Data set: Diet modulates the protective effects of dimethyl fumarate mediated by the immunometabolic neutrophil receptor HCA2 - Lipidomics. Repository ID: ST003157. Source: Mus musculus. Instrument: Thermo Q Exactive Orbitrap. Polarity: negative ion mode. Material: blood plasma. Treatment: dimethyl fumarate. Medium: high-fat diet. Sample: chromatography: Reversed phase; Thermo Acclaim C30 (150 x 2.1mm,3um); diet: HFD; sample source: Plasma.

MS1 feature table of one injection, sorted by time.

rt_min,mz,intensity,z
4.31,494.328,5.6e4,1
4.31,741.216,3.4e4,-
4.31,671.187,3.4e4,-
4.33,873.519,4.9e4,-
4.33,611.433,4.5e4,-
4.33,397.237,3.4e4,-
4.35,507.349,5.4e4,-
4.35,565.449,5.1e4,1
4.35,611.491,3.4e4,1
4.38,554.385,4.9e5,1
4.38,537.418,4.5e5,1
4.38,481.300,2.2e5,1
4.38,650.368,2.1e5,1
4.38,718.356,1.5e5,1
4.38,559.400,1.4e5,1
4.38,491.324,1.3e5,1
4.38,786.343,1.0e5,1
4.38,854.330,7.1e4,1
4.38,535.350,5.8e4,1
4.38,389.344,3.8e4,1
4.40,494.363,5.7e5,1
4.40,467.375,5.1e5,1
4.40,463.290,2.3e5,1
4.40,489.358,2.0e5,1
4.40,297.281,1.5e5,1
4.40,981.133,1.2e5,1
4.40,433.334,8.9e4,1
4.40,998.123,7.3e4,1
4.40,922.318,7.2e4,1
4.40,971.105,5.6e4,1
4.40,622.373,5.1e4,1
4.40,532.304,5.0e4,1
4.40,485.070,5.0e4,-
4.40,836.080,4.3e4,-
4.40,690.360,3.8e4,1
4.43,754.156,8.6e4,1
4.43,313.079,6.8e4,-
4.43,727.136,6.3e4,1
4.43,737.166,5.2e4,1
4.43,781.192,4.4e4,-
4.43,297.048,4.1e4,-
4.43,524.338,3.7e4,-
4.47,444.318,3.8e4,1
4.50,466.332,2.5e5,1
4.50,722.465,5.0e4,1
4.50,299.260,4.1e4,-
4.52,447.350,2.7e5,1
4.52,517.391,1.4e5,1
4.52,511.348,8.1e4,1
4.52,776.518,5.8e4,1
4.52,539.374,4.5e4,1
4.52,369.339,3.6e4,-
4.55,591.466,2.7e5,1
4.55,469.332,1.3e5,1
4.55,613.448,6.9e4,1
4.55,403.360,3.5e4,1
4.58,501.316,5.7e5,1
4.58,670.449,4.3e4,1
4.58,569.305,4.2e4,1
4.58,452.280,4.2e4,-
4.61,423.329,1.3e5,1
4.61,427.360,5.5e4,1
4.61,616.467,4.2e4,1
4.61,515.374,3.9e4,-
4.66,493.392,6.8e4,1
4.66,545.294,6.6e4,1
4.66,485.339,4.2e4,-
4.66,703.509,3.7e4,1
4.66,562.284,3.6e4,1
4.68,655.424,4.2e5,1
4.68,463.291,1.4e5,1
4.68,1165.689,1.1e5,1
4.68,929.583,7.9e4,1
4.68,683.935,3.9e4,-
4.68,670.903,3.8e4,-
4.68,632.926,3.6e4,-
4.68,696.464,3.4e4,1
4.71,471.347,3.3e5,1
4.71,588.900,1.5e5,1
4.71,520.912,1.5e5,1
4.71,293.177,1.4e5,1
4.71,967.575,1.2e5,1
4.71,431.354,8.5e4,1
4.71,871.577,8.5e4,1
4.71,931.597,8.1e4,1
4.71,323.221,8.0e4,-
4.71,994.595,7.9e4,1
4.71,656.888,7.5e4,-
4.71,475.329,7.0e4,1
4.71,355.159,7.0e4,-
4.71,340.212,6.6e4,-
4.71,547.959,6.4e4,1
4.71,602.915,6.2e4,-
4.71,534.928,4.9e4,-
4.71,452.924,4.8e4,-
4.71,615.947,4.5e4,-
4.71,564.938,4.4e4,-
4.71,578.871,4.1e4,-
4.71,255.234,4.0e4,-
4.71,539.336,3.5e4,-
4.71,423.349,3.4e4,1
4.75,563.434,5.6e4,1
4.75,665.358,3.4e4,1
4.77,495.347,1.0e5,-
4.77,378.154,7.3e4,1
4.77,515.331,5.9e4,1
4.77,427.180,5.2e4,-
4.77,417.151,4.3e4,-
4.77,631.143,3.6e4,-
4.79,281.249,1.3e5,1
4.79,708.490,8.7e4,1
4.79,349.237,7.9e4,1
4.79,474.368,7.6e4,-
4.79,366.227,7.1e4,-
4.79,947.593,6.7e4,1
4.79,585.489,6.3e4,-
4.79,381.175,5.8e4,-
4.79,495.407,5.1e4,1
4.79,411.208,4.2e4,-
4.79,663.431,3.9e4,1
4.82,622.411,2.0e5,1
4.82,664.383,1.6e5,1
4.82,562.390,1.6e5,1
4.82,732.371,1.3e5,1
4.82,800.359,8.6e4,1
4.82,868.347,7.7e4,1
4.82,936.335,6.7e4,1
4.82,1004.322,5.3e4,1
4.82,789.452,3.5e4,-
4.85,701.529,1.6e5,1
4.85,429.375,7.1e4,1
4.85,311.296,6.2e4,1
4.85,729.181,4.3e4,1
4.85,1072.309,3.8e4,1
4.92,958.571,1.9e5,1
4.92,595.437,3.6e4,-
4.94,497.362,7.5e4,-
4.94,603.392,6.7e4,-
4.99,987.620,1.8e5,1
4.99,475.380,1.7e5,-
4.99,659.239,1.4e5,-
4.99,648.426,1.1e5,-
4.99,799.225,1.0e5,-
4.99,819.258,9.3e4,-
4.99,476.383,9.0e4,-
4.99,519.407,6.7e4,-
4.99,457.331,6.0e4,-
5.01,1021.587,6.6e5,1
5.01,1089.574,6.4e5,1
5.01,577.318,5.7e5,1
5.01,523.263,5.1e5,1
5.01,805.242,5.0e5,1
5.01,931.617,4.1e5,1
5.01,1157.561,3.8e5,1
5.01,873.230,3.6e5,1
5.01,473.365,2.6e5,-
5.01,1225.547,2.5e5,1
5.01,595.263,2.5e5,-
5.01,832.290,2.3e5,-
5.01,941.217,2.0e5,1
5.01,815.198,2.0e5,1
5.01,1009.206,1.9e5,-
5.01,591.251,1.5e5,-
5.01,713.294,1.2e5,-
5.01,727.226,1.1e5,-
5.01,645.306,1.0e5,-
5.01,663.250,9.9e4,-
5.01,887.246,9.7e4,-
5.01,435.348,8.8e4,-
5.01,917.255,8.5e4,-
5.01,425.364,8.1e4,-
5.01,781.470,7.9e4,-
5.01,751.271,7.5e4,-
5.01,487.380,6.4e4,-
5.01,342.000,6.1e4,-
5.04,611.235,3.6e5,1
5.04,491.320,3.5e5,1
5.04,747.211,2.5e5,-
5.04,315.041,2.3e5,1
5.04,465.331,1.9e5,-
5.04,1293.536,1.7e5,-
5.04,781.281,1.5e5,-
5.04,829.214,1.4e5,-
5.04,900.277,1.3e5,-
5.04,795.213,1.1e5,-
5.04,588.404,1.0e5,-
5.04,883.187,9.8e4,-
5.04,300.005,6.0e4,-
5.04,931.190,5.9e4,-
5.04,683.449,5.4e4,-
5.07,615.461,2.1e5,-
5.07,679.223,1.8e5,-
5.07,849.269,9.9e4,-
5.07,1145.181,9.1e4,-
5.07,1077.192,7.0e4,-
5.07,459.328,6.6e4,-
5.07,344.005,5.8e4,-
5.11,778.531,1.0e5,-
5.14,752.515,9.8e4,-
5.18,911.570,6.3e4,1
